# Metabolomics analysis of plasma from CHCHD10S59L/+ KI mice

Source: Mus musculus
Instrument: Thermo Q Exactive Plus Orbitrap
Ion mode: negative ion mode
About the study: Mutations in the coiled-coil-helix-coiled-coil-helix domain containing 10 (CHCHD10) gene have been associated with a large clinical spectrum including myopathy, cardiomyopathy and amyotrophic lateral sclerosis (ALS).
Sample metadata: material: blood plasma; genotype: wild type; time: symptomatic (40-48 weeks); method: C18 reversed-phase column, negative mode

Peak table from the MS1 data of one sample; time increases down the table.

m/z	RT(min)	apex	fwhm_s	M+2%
278.117	8.62	2.0e5	2	-
334.045	8.62	1.8e5	2	-
188.035	8.63	7.1e5	3	-
217.071	8.63	6.0e5	5	-
136.891	8.63	5.8e5	4	-
257.151	8.63	3.0e5	2	-
276.083	8.63	2.8e5	1	-
202.108	8.63	2.2e5	1	-
270.075	8.63	1.1e6	4	-
377.136	8.63	1.1e6	3	-
114.933	8.63	1.0e6	28	-
204.066	8.63	1.0e6	6	-
246.069	8.63	9.9e5	5	-
284.045	8.63	9.5e5	4	-
326.032	8.63	4.9e5	4	-
307.010	8.63	4.8e5	3	-
165.055	8.63	4.5e5	8	-
302.034	8.63	3.7e5	3	-
232.119	8.63	3.6e5	1	-
488.227	8.63	2.4e5	2	-
185.785	8.63	2.2e5	2	-
598.303	8.64	9.2e5	3	-
613.267	8.64	9.2e5	2	-
604.320	8.64	8.8e5	3	-
659.273	8.64	8.5e5	3	-
256.106	8.64	5.3e5	4	-
616.276	8.64	5.0e5	3	-
185.912	8.64	3.8e5	4	-
323.975	8.64	3.7e5	4	-
97.065	8.64	2.7e5	4	-
58.004	8.64	2.6e5	3	-
239.054	8.64	2.4e5	2	-
135.894	8.64	2.3e5	3	-
356.256	8.64	2.1e5	2	-
100.925	8.64	2.0e5	2	-
518.157	8.64	1.0e6	4	-
169.086	8.64	8.5e5	3	-
226.108	8.64	7.5e5	3	-
118.926	8.64	6.7e5	3	-
800.389	8.64	5.5e5	2	-
479.178	8.64	4.0e5	3	-
672.308	8.64	3.8e5	3	-
165.019	8.64	3.2e5	3	-
441.210	8.64	2.3e5	4	-
618.272	8.64	1.8e5	2	-
411.191	8.65	7.7e5	3	-
599.306	8.65	5.8e5	2	-
123.080	8.65	4.9e5	3	-
186.444	8.65	4.1e5	3	-
209.099	8.65	4.1e5	4	-
245.076	8.65	4.1e5	4	-
440.181	8.65	3.4e5	2	-
186.314	8.65	3.1e5	4	-
298.128	8.65	3.0e5	5	-
118.932	8.65	2.6e5	3	-
61.987	8.65	7.4e5	3	-
321.978	8.65	4.7e5	5	-
323.092	8.65	3.7e5	6	-
271.130	8.65	3.1e5	2	-
435.148	8.65	2.8e5	3	-
660.276	8.65	2.7e5	3	-
315.157	8.65	2.0e5	19	-
82.717	8.65	1.6e5	3	-
472.152	8.66	9.5e5	4	-
319.981	8.66	4.5e5	4	-
666.290	8.66	4.3e5	4	-
531.192	8.66	4.2e5	4	-
453.175	8.66	3.4e5	4	-
271.092	8.66	3.2e5	4	-
504.178	8.66	2.9e5	4	-
317.075	8.66	2.6e5	4	-
317.057	8.66	2.4e5	5	-
117.018	8.66	4.1e5	3	-
475.160	8.66	3.4e5	5	-
312.060	8.66	3.0e5	5	-
324.094	8.66	2.0e5	5	-
215.111	8.66	3.4e5	6	-
171.946	8.66	2.5e5	2	-
519.160	8.66	2.3e5	4	-
308.099	8.66	1.7e5	7	-
186.047	8.67	9.5e5	3	-
363.063	8.67	5.9e5	6	-
334.045	8.67	2.0e5	3	-
331.036	8.67	1.1e6	6	-
270.067	8.67	9.7e5	6	-
525.175	8.67	4.3e5	5	-
235.103	8.67	1.7e5	2	-
233.106	8.68	4.5e5	2	-
180.066	8.68	3.6e5	3	-
134.864	8.68	2.8e5	140	-
294.033	8.68	1.9e5	2	-
377.042	8.68	1.1e6	6	-
445.030	8.68	1.7e5	2	-
384.059	8.69	5.9e5	3	-
390.076	8.69	5.1e5	3	-
276.083	8.69	3.1e5	3	-
282.096	8.69	2.4e5	5	-
100.932	8.69	2.0e5	2	-
452.047	8.69	1.7e5	2	-
137.023	8.69	1.6e5	2	-
160.040	8.69	3.9e5	3	-
186.178	8.69	3.2e5	2	-
399.024	8.69	2.3e5	2	-
103.039	8.69	1.9e5	46	-
405.144	8.69	1.8e5	2	-
243.135	8.70	3.8e5	3	-
315.042	8.70	3.2e5	3	-
246.039	8.70	2.6e5	3	-
119.034	8.70	5.4e5	49	-
164.926	8.71	6.8e5	11	-
132.867	8.71	5.8e5	24	-
231.932	8.71	5.7e5	8	-
170.832	8.71	5.7e5	2	-
122.893	8.71	3.7e5	1	-
285.990	8.71	3.5e5	1	-
168.835	8.71	3.4e5	2	-
276.091	8.71	3.1e5	3	-
172.829	8.71	2.5e5	1	-
215.868	8.71	2.4e5	9	-
187.941	8.71	2.4e5	1	-
157.862	8.71	2.0e5	1	-
217.865	8.71	1.9e5	1	-
253.029	8.72	4.7e5	4	-
118.926	8.72	3.4e5	6	-
153.055	8.72	2.8e5	3	-
260.151	8.72	1.6e5	5	-
215.002	8.73	3.2e5	5	-
227.092	8.73	4.7e5	7	-
170.118	8.73	2.0e5	5	-
231.087	8.73	1.6e5	6	-
159.056	8.74	3.4e5	3	-
240.124	8.74	7.5e5	4	-
238.122	8.74	7.1e5	4	29
103.919	8.74	5.9e5	15	-
117.918	8.74	5.9e5	11	-
220.061	8.74	3.9e5	3	-
302.071	8.74	3.6e5	5	-
224.106	8.74	3.4e5	4	34
211.918	8.74	3.2e5	7	-
225.897	8.74	2.6e5	10	-
198.936	8.74	2.0e5	31	-
132.081	8.74	1.6e5	3	-
178.977	8.75	1.8e5	10	-
136.871	8.75	1.7e5	10	-
172.097	8.76	6.9e5	4	-
196.010	8.76	5.1e5	7	-
239.903	8.76	3.0e5	45	-
177.956	8.76	2.9e5	59	-
219.951	8.76	1.7e5	45	-
102.956	8.76	4.4e5	8	-
333.120	8.76	3.8e5	4	-
201.889	8.76	2.0e5	7	-
122.024	8.77	1.6e5	55	-
454.239	8.79	2.3e5	3	-
287.114	8.79	2.7e5	4	-
494.178	8.80	3.6e5	3	-
120.044	8.81	3.2e5	3	-
315.107	8.81	1.9e5	4	-
300.157	8.81	1.7e5	7	-
164.035	8.81	1.1e6	4	-
258.146	8.81	4.5e5	3	-
372.193	8.81	2.7e5	4	-
266.995	8.81	2.5e5	6	-
215.092	8.81	1.9e5	6	-
313.152	8.82	5.2e5	5	-
196.134	8.82	4.8e5	3	-
248.117	8.82	2.9e5	4	-
232.023	8.82	1.6e5	4	-
259.014	8.83	2.5e5	6	-
101.060	8.83	1.9e5	19	-
245.093	8.83	1.0e6	3	-
116.049	8.84	3.9e5	9	-
294.096	8.84	2.7e5	4	-
274.070	8.84	1.8e5	3	-
184.097	8.84	7.3e5	5	-
188.035	8.84	5.4e5	4	-
118.926	8.84	3.4e5	3	-
173.925	8.84	1.7e5	11	-
201.113	8.85	6.1e5	3	-
427.219	8.86	1.6e5	5	-
211.097	8.87	2.0e5	6	-
474.212	8.87	2.2e5	4	-
269.103	8.87	1.6e5	4	-
144.922	8.88	9.3e5	2	-
556.215	8.88	2.0e5	4	-
301.130	8.88	1.6e5	10	-
118.926	8.88	3.5e5	2	-
244.119	8.88	3.5e5	5	-
584.285	8.89	2.0e5	3	-
310.134	8.89	1.7e5	4	-
391.136	8.90	9.6e5	4	-
331.039	8.90	4.6e5	7	-
304.025	8.90	4.4e5	6	-
253.023	8.90	3.1e5	7	-
124.006	8.90	2.0e5	5	-
245.103	8.90	1.9e5	5	-
334.982	8.90	1.7e5	5	-
144.922	8.90	9.6e5	3	-
207.066	8.90	5.1e5	6	-
129.091	8.90	4.4e5	5	-
109.065	8.90	3.7e5	5	-
385.118	8.90	3.6e5	4	-
407.100	8.90	3.5e5	3	-
256.119	8.90	2.2e5	4	-
393.010	8.90	1.9e5	6	-
318.005	8.91	9.0e5	6	-
211.037	8.91	6.7e5	6	-
359.125	8.91	6.0e5	3	-
325.022	8.91	5.7e5	7	-
273.008	8.91	2.7e5	7	-
231.040	8.91	2.0e5	5	-
400.083	8.91	3.2e5	4	-
290.010	8.91	2.8e5	6	-
258.038	8.91	1.7e5	5	-
413.118	8.92	3.2e5	4	-
294.989	8.92	3.0e5	6	-
404.193	8.92	2.0e5	3	-
118.926	8.92	3.8e5	4	-
385.992	8.92	2.3e5	6	-
285.146	8.92	2.3e5	6	-
240.085	8.92	2.1e5	3	-
279.026	8.92	1.8e5	6	-
275.008	8.93	1.9e5	6	-
100.932	8.94	2.1e5	1	-
243.124	8.95	2.4e5	4	-
201.076	8.96	2.3e5	8	-
325.177	8.96	1.9e5	4	-
299.114	8.96	1.8e5	6	-
229.108	8.97	8.2e5	4	-
349.177	8.97	2.0e5	3	-
184.097	8.98	8.1e5	3	-
199.097	8.98	2.6e5	5	-
313.152	8.98	1.9e5	3	-
252.086	8.99	1.8e5	4	-
258.135	8.99	1.1e6	7	-
217.108	9.00	5.2e5	4	-
202.108	9.01	5.0e5	4	-
228.124	9.01	2.4e5	4	-
118.926	9.01	3.2e5	4	-
325.156	9.01	1.8e5	3	-
225.074	9.02	2.8e5	5	-
189.016	9.03	7.4e5	3	-
220.955	9.03	5.0e5	3	-
159.065	9.03	4.9e5	35	-
249.958	9.03	2.5e5	4	-
250.988	9.04	3.3e5	3	-
242.140	9.04	6.8e5	4	-
115.075	9.04	3.5e5	15	-
118.926	9.05	3.2e5	2	-
114.933	9.06	4.9e5	2	-
272.151	9.06	1.9e5	4	-
257.094	9.07	2.7e5	4	-
188.010	9.07	1.9e5	6	-
218.046	9.08	5.2e5	3	-
240.028	9.08	4.9e5	3	-
144.045	9.08	1.9e5	3	-
304.188	9.08	1.7e5	4	-
190.050	9.09	1.1e6	3	-
130.065	9.09	2.7e5	3	-
259.014	9.09	2.0e5	6	-
197.043	9.10	1.0e6	6	-
127.075	9.10	9.0e5	4	-
151.039	9.10	3.7e5	4	-
239.054	9.11	2.7e5	4	-
254.140	9.12	2.9e5	3	-
261.036	9.12	1.6e5	4	-
383.219	9.13	2.4e5	3	-
281.115	9.13	1.8e5	5	-
159.102	9.13	4.0e5	4	-
118.926	9.14	3.3e5	7	-
194.045	9.14	1.8e5	4	-
218.082	9.14	7.2e5	4	-
231.124	9.14	1.6e5	4	-
468.201	9.14	2.0e5	3	-
145.086	9.14	1.9e5	3	-
419.170	9.15	5.1e5	7	-
373.177	9.15	3.9e5	3	-
146.960	9.16	4.7e5	30	-
241.119	9.16	2.3e5	4	-
347.135	9.17	9.2e5	4	-
114.933	9.17	5.6e5	9	-
198.113	9.18	9.1e5	3	-
369.117	9.18	2.1e5	4	-
457.165	9.18	1.7e5	7	-
371.219	9.19	7.4e5	6	-
163.076	9.19	1.6e5	5	-
361.191	9.19	2.4e5	4	38
272.054	9.19	6.1e5	3	-
103.919	9.19	5.0e5	41	-
146.960	9.19	4.2e5	2	-
160.076	9.19	3.3e5	3	-
212.129	9.19	2.0e5	4	-
398.230	9.20	3.5e5	3	-
118.926	9.20	3.0e5	1	-
465.309	9.20	1.8e5	3	-
337.039	9.20	1.7e5	5	-
283.167	9.20	5.4e5	4	-
228.124	9.22	1.1e6	3	-
310.167	9.22	4.6e5	3	-
236.093	9.22	3.6e5	4	-
581.338	9.22	1.8e5	3	-
210.150	9.22	3.7e5	3	-
322.128	9.22	3.0e5	3	-
183.066	9.23	4.4e5	3	-
118.926	9.24	3.2e5	4	-
201.113	9.25	5.3e5	5	-
229.108	9.25	5.0e5	5	-
357.204	9.25	5.9e5	5	-
219.124	9.25	1.8e5	12	-
198.149	9.26	4.5e5	3	-
468.201	9.26	1.8e5	4	-
242.140	9.26	8.7e5	3	-
310.128	9.26	1.9e5	3	-
279.085	9.26	1.8e5	4	-
223.097	9.27	1.6e5	3	-
257.103	9.27	9.3e5	4	-
421.162	9.27	2.2e5	3	-
244.119	9.28	3.0e5	4	-
227.092	9.28	8.1e5	4	-
118.926	9.28	3.2e5	1	-
493.207	9.29	8.3e5	4	31
169.086	9.29	1.9e5	5	-
229.119	9.30	3.8e5	4	-
251.101	9.30	2.6e5	4	-
355.224	9.31	7.4e5	3	-
173.925	9.31	2.3e5	38	-
245.103	9.31	4.7e5	4	-
307.134	9.31	2.5e5	4	-
114.933	9.32	5.4e5	7	-
254.140	9.32	8.9e5	4	-
261.135	9.32	4.9e5	7	-
349.130	9.32	3.9e5	3	-
216.124	9.32	1.6e5	5	-
245.151	9.33	3.8e5	4	-
130.086	9.33	1.9e5	17	-
233.139	9.34	1.9e5	3	-
118.926	9.34	3.2e5	5	-
263.090	9.35	9.3e5	4	-
331.078	9.35	1.7e5	4	-
198.113	9.35	1.6e5	3	-
417.120	9.37	4.4e5	4	-
308.112	9.37	4.3e5	3	-
331.097	9.37	1.6e5	4	-
353.209	9.38	8.2e5	3	-
480.201	9.38	2.4e5	3	-
146.960	9.39	4.7e5	18	-
118.926	9.39	3.1e5	2	-
254.067	9.39	2.6e5	3	-
114.933	9.39	5.4e5	3	-
239.090	9.39	2.8e5	5	-
241.156	9.40	2.2e5	4	-
327.193	9.40	1.9e5	4	-
252.124	9.42	3.4e5	3	-
114.933	9.42	5.6e5	1	-
257.101	9.43	9.5e5	3	-
171.102	9.43	3.4e5	4	-
118.926	9.43	3.2e5	3	-
283.119	9.43	7.1e5	4	-
306.102	9.43	3.7e5	5	-
325.089	9.43	1.7e5	3	-
285.182	9.45	7.3e5	3	-
369.203	9.45	4.0e5	3	-
336.105	9.45	2.7e5	3	-
259.119	9.45	2.4e5	6	-
455.150	9.45	2.0e5	3	-
391.201	9.45	1.6e5	4	29
433.256	9.46	5.1e5	4	-
185.081	9.46	3.0e5	8	-
322.128	9.46	6.8e5	3	-
373.177	9.46	6.0e5	3	-
487.176	9.46	2.2e5	4	-
156.102	9.46	4.4e5	9	-
365.086	9.46	4.1e5	3	-
268.156	9.47	4.0e5	3	-
114.933	9.47	5.5e5	4	-
104.953	9.47	1.9e5	60	-
231.087	9.49	4.2e5	5	-
118.926	9.50	3.2e5	6	-
387.115	9.50	2.8e5	1	-
363.206	9.50	1.7e5	3	-
230.082	9.50	3.7e5	3	-
459.181	9.50	1.8e5	3	-
313.129	9.50	1.7e5	7	-
373.235	9.51	8.3e5	4	-
329.123	9.51	4.2e5	4	-
211.097	9.51	3.1e5	18	-
157.011	9.51	2.6e5	48	-
403.246	9.51	1.7e5	6	-
221.082	9.52	4.1e5	4	-
258.171	9.52	1.6e5	4	-
213.963	9.52	7.8e5	14	-
324.182	9.52	4.0e5	3	-
180.972	9.53	6.2e5	44	-
367.149	9.53	2.2e5	3	-
323.198	9.54	2.2e5	4	-
207.043	9.54	1.6e5	5	-
357.240	9.55	1.9e5	4	-
339.229	9.56	2.4e5	3	-
306.060	9.56	2.2e5	3	-
152.034	9.56	2.0e5	3	-
